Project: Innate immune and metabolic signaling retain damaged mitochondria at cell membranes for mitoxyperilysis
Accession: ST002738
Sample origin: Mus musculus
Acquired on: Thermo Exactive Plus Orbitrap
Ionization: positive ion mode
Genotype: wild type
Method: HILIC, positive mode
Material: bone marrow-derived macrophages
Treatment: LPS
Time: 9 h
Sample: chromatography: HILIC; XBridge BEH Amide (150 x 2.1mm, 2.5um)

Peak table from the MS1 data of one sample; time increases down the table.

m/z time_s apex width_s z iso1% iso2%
694.0221 1049 6.0e6 14 1 19 -
858.0274 1049 3.7e6 11 1 19 -
284.0086 1051 2.9e7 14 1 7 -
120.0031 1051 1.3e7 14 - - -
366.0114 1051 4.2e6 14 1 10 -
776.0247 1051 4.0e6 14 1 23 7
374.0359 1060 2.2e7 9 1 12 4
378.0114 1060 2.2e7 11 1 10 -
352.0539 1060 1.9e7 9 1 11 -
456.0391 1060 1.3e7 9 1 13 -
330.0721 1060 9.8e6 9 - - -
620.0440 1060 9.6e6 9 1 14 -
538.0426 1060 8.5e6 9 1 16 -
642.0262 1060 6.6e6 9 1 15 -
702.0465 1060 3.6e6 9 - - -
214.0060 1062 5.3e7 11 1 6 -
296.0085 1062 4.7e7 11 1 8 -
192.0241 1062 4.4e7 11 1 6 -
542.0181 1062 2.8e7 11 1 15 2
460.0146 1062 2.6e7 11 1 11 2
624.0196 1062 1.6e7 11 1 15 4
706.0221 1062 1.2e7 11 1 17 5
788.0247 1062 1.0e7 11 1 17 -
870.0272 1062 6.7e6 11 1 23 -
362.0941 1064 5.0e7 11 1 11 -
444.0972 1064 1.0e7 11 1 14 -
302.0731 1064 7.6e6 11 1 7 -
104.1069 1067 3.5e8 9 1 0 -
280.0913 1067 1.9e8 11 1 9 1
105.1102 1067 1.9e7 9 1 3 -
537.1944 1067 1.8e7 9 1 16 -
526.1007 1067 1.1e7 11 1 15 -
448.1422 1067 1.1e7 9 1 13 -
608.1034 1067 6.3e6 11 - - -
258.1095 1067 6.1e6 9 - - -
690.1047 1067 3.8e6 9 - - -
198.9741 1067 3.3e6 11 - - -
191.0401 1069 7.2e7 13 1 5 -
355.0454 1069 3.6e7 13 1 9 2
601.0546 1069 2.4e7 13 1 15 4
519.0520 1069 2.2e7 13 1 13 3
169.0582 1069 1.9e7 13 1 6 -
437.0485 1069 1.7e7 13 1 11 2
273.0426 1069 1.2e7 13 1 8 -
683.0559 1069 1.1e7 13 1 18 4
765.0584 1069 7.5e6 13 1 18 9
847.0609 1069 4.8e6 11 1 21 7
151.0477 1069 4.4e6 13 - - -
213.0219 1069 3.8e6 13 - - -
130.0498 1069 3.4e6 13 - - -
147.0763 1069 3.3e6 13 - - -
199.9904 1071 1.5e7 11 - - -
281.9929 1071 1.2e7 11 1 4 -
178.0085 1071 1.1e7 11 - - -
528.0024 1071 6.0e6 11 1 10 -
363.9958 1071 5.8e6 7 - - -
445.9989 1071 5.8e6 16 - - -
610.0037 1071 3.7e6 16 1 18 -
692.0065 1071 3.4e6 9 - - -
164.9299 1073 4.0e7 20 - - -
246.9325 1073 1.2e7 20 1 2 -
350.9171 1073 1.2e7 22 1 5 -
268.9146 1073 1.1e7 20 1 2 -
142.9480 1073 1.0e7 18 - - -
328.9352 1073 7.5e6 20 1 5 -
596.9265 1073 6.7e6 22 1 12 -
186.9118 1073 6.6e6 25 - - -
678.9277 1073 6.3e6 29 1 12 4
492.9416 1073 6.0e6 22 1 12 -
760.9301 1073 4.6e6 29 1 17 -
432.9204 1073 4.4e6 22 - - -
574.9441 1073 3.9e6 25 1 13 -
514.9238 1073 3.9e6 22 1 10 -
555.9660 1076 6.5e6 54 1 8 -
314.0190 1078 2.0e7 14 1 6 -
150.0136 1078 1.9e7 16 1 3 -
478.0252 1078 5.9e6 14 1 11 -
760.9731 1078 3.6e6 27 - - -
719.9710 1078 3.5e6 47 - - -
560.0276 1080 7.2e6 14 1 17 -
596.9685 1080 7.1e6 52 1 10 -
637.9684 1080 5.4e6 47 - - -
514.9657 1080 4.7e6 58 1 11 -
678.9701 1080 4.6e6 31 1 13 -
396.0219 1080 4.1e6 16 1 11 -
642.0301 1080 3.7e6 16 1 22 -
801.9738 1080 3.4e6 29 - - -
260.0264 1085 7.6e6 9 - - -
424.0322 1085 5.5e6 9 - - -
238.0446 1085 4.4e6 9 - - -
670.0406 1085 3.8e6 9 - - -
342.0291 1085 3.7e6 9 - - -
588.0381 1085 3.5e6 11 - - -
802.0152 1087 7.4e6 54 1 21 -
177.0245 1087 3.3e6 18 - - -
220.0664 1091 1.3e7 13 1 6 -
384.0719 1091 1.0e7 13 1 11 -
198.0847 1091 6.5e6 11 1 7 -
884.0178 1091 5.8e6 52 1 18 -
720.0127 1091 5.0e6 59 - - -
548.0787 1091 5.0e6 11 1 14 -
630.0801 1091 4.7e6 11 1 22 -
466.0751 1091 3.7e6 11 1 13 -
802.5169 1091 3.5e6 54 1 16 -
246.9230 1098 9.0e6 11 - - -
328.9256 1098 8.5e6 11 - - -
585.9721 1098 6.3e6 11 - - -
410.9287 1098 6.2e6 11 - - -
492.9320 1098 5.3e6 11 1 7 -
574.9344 1098 4.0e6 11 - - -
708.9751 1098 3.6e6 11 - - -
164.9203 1100 2.2e7 11 - - -
626.9727 1100 5.1e6 11 1 16 -
667.9745 1100 5.0e6 11 1 14 -
656.9365 1100 4.3e6 9 1 17 -
738.9395 1100 3.8e6 11 - - -
749.9754 1100 3.3e6 11 - - -
203.0524 1105 5.7e6 11 - - -
225.0341 1105 3.4e6 11 - - -
599.0144 1123 4.3e6 74 - - -
433.0035 1125 2.0e8 178 1 11 -
270.0010 1125 4.1e7 194 1 17 -
268.9977 1134 6.2e8 194 - - -
186.9951 1134 2.0e8 201 - - -
351.0005 1134 1.4e8 189 1 9 2
469.1273 1134 3.7e6 14 1 18 -
187.9985 1143 9.1e6 198 1 20 1
104.9922 1145 2.2e8 215 1 2 -
568.1833 1157 9.8e6 14 1 21 4
278.9530 1168 9.7e6 25 1 6 -
360.9558 1168 7.7e6 23 - - -
207.9719 1168 5.5e6 37 - - -
442.9589 1168 3.6e6 25 - - -
185.9901 1171 3.7e6 46 - - -
613.1570 1178 1.4e7 9 1 20 8
635.1391 1178 1.4e7 9 1 18 7
657.1213 1178 8.8e6 9 1 22 6
307.0823 1178 8.7e6 9 2 21 -
679.1020 1178 7.2e6 9 1 21 -
701.0842 1178 4.3e6 9 1 21 -
228.0368 1199 1.2e7 26 1 5 -
310.0394 1199 6.6e6 23 1 7 -
206.0550 1222 2.3e7 43 1 5 1
131.1178 1227 1.1e7 12 1 7 -
74.0963 1227 8.0e6 165 1 5 -
730.2351 1229 4.9e6 14 1 27 8
184.0731 1232 1.1e8 43 1 5 -
155.9741 1232 1.6e7 19 1 4 9
246.1554 1232 1.1e7 17 1 10 -
197.0006 1232 6.4e6 17 1 7 -
173.9846 1232 3.5e6 19 1 4 -
275.1706 1241 5.1e6 14 1 11 -
218.1495 1251 3.4e7 14 1 10 1
156.0766 1263 6.8e6 89 - - -
197.0006 1294 3.7e6 65 1 5 -
204.1340 1297 1.1e7 17 1 9 -
203.1499 1319 4.2e6 39 1 8 7
399.1433 1321 9.6e6 17 1 15 4
260.1961 1323 5.6e6 10 1 13 -
161.1283 1338 1.6e7 12 1 8 -
144.1018 1338 1.0e7 12 1 8 -
157.1698 1338 4.1e6 36 1 10 -
189.1595 1340 6.4e6 24 1 9 -
147.1126 1343 6.0e7 19 1 6 -
130.0862 1343 4.3e7 19 1 7 1
84.0807 1343 5.0e6 19 1 7 -
169.0946 1343 4.9e6 19 1 5 -
124.0869 1347 1.3e7 9 - - -
175.1187 1352 1.9e8 21 1 7 -
155.9741 1352 9.7e6 77 1 4 -
130.0973 1352 6.3e6 19 1 5 -
124.0869 1362 1.2e7 17 - - -
325.1596 1369 9.9e6 17 1 13 1
487.2126 1371 4.3e6 12 1 19 -
74.0964 1381 4.9e6 405 - - -
89.0596 1415 1.2e7 991 - - -
155.9741 1461 2.2e7 94 1 4 24
107.0702 1461 2.1e7 651 - - -
173.9846 1461 8.1e6 94 1 4 38
154.9772 1461 3.4e6 135 - - -
343.1437 1567 1.2e7 65 2 26 -
142.0348 1678 1.8e7 139 1 5 15
124.0243 1683 1.2e7 132 1 5 17
184.0453 1683 4.9e6 137 - - -
161.0295 1683 3.3e6 139 - - -
160.0454 1687 6.3e6 139 1 4 14
60.0446 1769 2.2e7 332 - - -
140.0018 1836 4.4e6 357 1 5 -
158.0124 1853 6.9e6 439 - - -
98.9753 1872 6.3e6 444 - - -
155.9741 1916 3.7e6 36 1 4 -
60.0446 2109 2.8e7 338 - - -
60.0446 2232 3.1e7 170 - - -
314.3044 2412 4.2e6 1062 - - -
271.2625 2422 4.7e6 800 - - -
60.0446 2501 3.6e7 229 1 5 -
297.2779 2504 3.3e6 1065 1 20 -
124.0869 2518 3.3e6 7 - - -
139.1229 2599 4.0e6 42 1 8 -
